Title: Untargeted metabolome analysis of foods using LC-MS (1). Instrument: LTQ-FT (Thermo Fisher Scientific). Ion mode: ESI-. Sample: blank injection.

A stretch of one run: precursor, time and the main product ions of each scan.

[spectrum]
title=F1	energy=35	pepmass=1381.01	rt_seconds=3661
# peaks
1358.62|100 / 1362.53|9

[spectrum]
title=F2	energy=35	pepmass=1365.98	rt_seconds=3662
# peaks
1223.52|100 / 1205.99|90

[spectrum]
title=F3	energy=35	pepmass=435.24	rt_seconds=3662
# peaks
392.31|100 / 417.01|93 / 391.04|41 /
304.85|37 / 389.21|36 / 419.54|35 /
320.99|32 / 373.50|17 / 367.12|13 /
356.93|11 / 335.29|10 / 368.88|10 /
312.92|10 / 399.95|9 / 378.03|8 /
383.93|8 / 194.92|7 / 261.23|6

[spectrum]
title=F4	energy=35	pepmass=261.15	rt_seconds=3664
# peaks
243.16|100 / 245.17|2

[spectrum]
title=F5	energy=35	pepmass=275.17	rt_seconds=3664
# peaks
257.23|100 / 231.04|3

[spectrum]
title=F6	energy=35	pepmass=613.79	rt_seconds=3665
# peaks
566.94|100 / 567.78|64 / 594.99|47 /
598.89|46 / 597.94|41 / 568.80|39 /
599.51|38 / 578.44|31 / 534.24|29 /
484.41|29 / 353.34|26 / 552.20|25 /
539.48|25 / 553.04|23 / 597.13|22 /
586.48|21 / 583.23|19 / 546.35|17

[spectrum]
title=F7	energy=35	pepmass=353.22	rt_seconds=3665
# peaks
335.30|100 / 337.37|30 / 265.22|8 /
325.20|6 / 311.43|6 / 184.96|6 /
308.46|6 / 259.41|5 / 274.73|3 /
334.24|3 / 277.31|3 / 307.00|3 /
309.34|3 / 183.09|2 / 285.00|2 /
181.24|2

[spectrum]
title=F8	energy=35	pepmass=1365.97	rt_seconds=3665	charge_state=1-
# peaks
1346.33|100 / 1204.43|53

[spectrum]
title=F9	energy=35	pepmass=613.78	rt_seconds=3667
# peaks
567.16|100 / 568.29|81 / 469.23|75 /
595.00|47 / 518.26|35 / 568.98|34 /
569.84|32 / 556.31|23 / 541.29|22 /
577.06|21 / 484.07|20 / 516.99|18 /
371.13|18 / 455.26|17 / 590.23|16 /
538.94|16 / 575.31|14 / 544.90|13

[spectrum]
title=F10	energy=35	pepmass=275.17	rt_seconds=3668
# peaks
257.23|100 / 230.86|5 / 259.19|2

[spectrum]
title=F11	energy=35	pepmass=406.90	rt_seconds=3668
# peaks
310.94|100 / 389.15|34 / 292.88|18 /
388.27|13 / 339.01|5 / 361.20|4 /
371.13|3 / 359.22|3 / 291.19|3 /
360.13|3 / 278.89|3 / 346.83|3 /
363.19|2 / 342.61|2 / 343.24|2 /
370.34|2

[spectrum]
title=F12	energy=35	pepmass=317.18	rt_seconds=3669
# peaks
299.20|100 / 281.28|13 / 270.92|2 /
255.22|2

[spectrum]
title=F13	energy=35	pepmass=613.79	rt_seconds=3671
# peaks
595.14|100 / 511.41|40 / 567.45|36 /
584.58|35 / 441.28|28 / 468.26|27 /
568.11|23 / 578.88|20 / 577.86|19 /
517.33|17 / 294.62|17 / 465.18|14 /
575.15|13 / 605.27|13 / 334.17|12 /
513.23|12 / 427.76|10 / 597.44|10

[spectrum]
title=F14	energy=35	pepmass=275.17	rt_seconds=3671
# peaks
257.25|100

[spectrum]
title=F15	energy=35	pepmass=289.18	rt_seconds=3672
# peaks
271.26|100 / 245.07|5

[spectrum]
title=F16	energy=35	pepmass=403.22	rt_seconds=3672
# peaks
357.22|100 / 385.26|100 / 367.00|40 /
289.12|38 / 307.02|30 / 241.24|25 /
359.16|25 / 386.93|18 / 339.29|16 /
233.17|13 / 229.22|13 / 305.10|10 /
332.20|10 / 239.24|10 / 343.24|9 /
310.56|8 / 300.84|7 / 311.19|7

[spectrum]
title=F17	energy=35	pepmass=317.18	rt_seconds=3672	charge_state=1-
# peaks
299.21|100 / 281.34|5 / 273.09|3 /
270.97|2

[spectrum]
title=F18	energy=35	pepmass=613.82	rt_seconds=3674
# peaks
594.91|100 / 604.13|94 / 578.09|78 /
390.25|55 / 569.62|54 / 595.65|41 /
613.98|36 / 418.29|34 / 568.12|33 /
541.48|33 / 566.97|30 / 345.20|24 /
527.50|21 / 474.51|17 / 575.24|16 /
292.79|16 / 554.15|13 / 510.60|12

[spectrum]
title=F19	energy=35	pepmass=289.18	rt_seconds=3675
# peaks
271.25|100 / 245.16|3 / 273.34|2

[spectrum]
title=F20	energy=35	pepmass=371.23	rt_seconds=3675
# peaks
353.24|100 / 325.11|8 / 277.40|5 /
335.13|5 / 339.32|4 / 327.09|4 /
271.25|4 / 354.19|4 / 198.99|4 /
337.40|3 / 197.16|3 / 172.89|3 /
328.42|3 / 309.29|2 / 343.14|2 /
341.02|2 / 291.14|2 / 313.19|2

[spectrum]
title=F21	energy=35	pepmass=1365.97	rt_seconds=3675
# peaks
1344.93|100 / 1205.85|81 / 1301.02|37

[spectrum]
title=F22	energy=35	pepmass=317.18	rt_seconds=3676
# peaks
299.30|100 / 281.15|17 / 283.22|4 /
255.21|4 / 288.90|2

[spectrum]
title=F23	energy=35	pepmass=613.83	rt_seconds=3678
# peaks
595.28|100 / 570.31|88 / 567.30|72 /
605.38|57 / 523.97|49 / 597.17|49 /
552.97|46 / 241.26|45 / 586.29|38 /
431.01|37 / 406.21|36 / 499.87|35 /
440.06|33 / 593.08|30 / 355.51|25 /
569.51|20 / 531.84|20 / 529.37|19

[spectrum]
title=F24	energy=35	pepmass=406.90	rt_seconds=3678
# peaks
310.91|100 / 389.19|34 / 293.07|7 /
389.98|6 / 362.02|4 / 363.55|3 /
361.05|3 / 362.87|3 / 345.18|2 /
318.38|2 / 373.26|2 / 348.86|2 /
315.30|2 / 276.23|2

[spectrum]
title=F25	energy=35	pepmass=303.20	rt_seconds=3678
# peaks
285.20|100 / 146.84|3

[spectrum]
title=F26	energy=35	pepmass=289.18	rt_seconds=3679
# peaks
271.19|100 / 273.19|3 / 245.15|3

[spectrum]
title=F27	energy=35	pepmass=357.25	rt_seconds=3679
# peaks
339.24|100 / 311.01|17 / 341.30|10 /
295.34|8 / 185.12|5 / 315.14|4 /
263.37|3 / 285.11|3 / 297.42|3 /
299.01|3 / 329.43|3 / 340.27|3 /
229.24|3 / 323.31|3 / 243.26|3 /
271.09|3 / 269.52|3 / 241.12|2

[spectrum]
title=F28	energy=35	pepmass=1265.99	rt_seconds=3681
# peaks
1105.89|100 / 1248.00|56 / 1266.22|17 /
1247.15|8

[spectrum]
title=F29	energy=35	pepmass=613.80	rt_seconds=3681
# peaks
567.12|100 / 595.12|98 / 597.52|68 /
596.53|64 / 319.42|35 / 545.71|35 /
325.36|35 / 450.37|34 / 383.57|34 /
586.99|30 / 529.76|29 / 567.94|29 /
587.74|28 / 593.17|26 / 514.10|24 /
559.21|24 / 370.02|23 / 582.03|19

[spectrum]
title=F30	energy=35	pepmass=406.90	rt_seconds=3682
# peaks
310.96|100 / 388.74|25 / 389.45|19 /
292.83|10 / 363.10|6 / 362.38|3 /
370.16|3 / 319.21|3 / 333.64|3 /
371.01|2 / 361.09|2
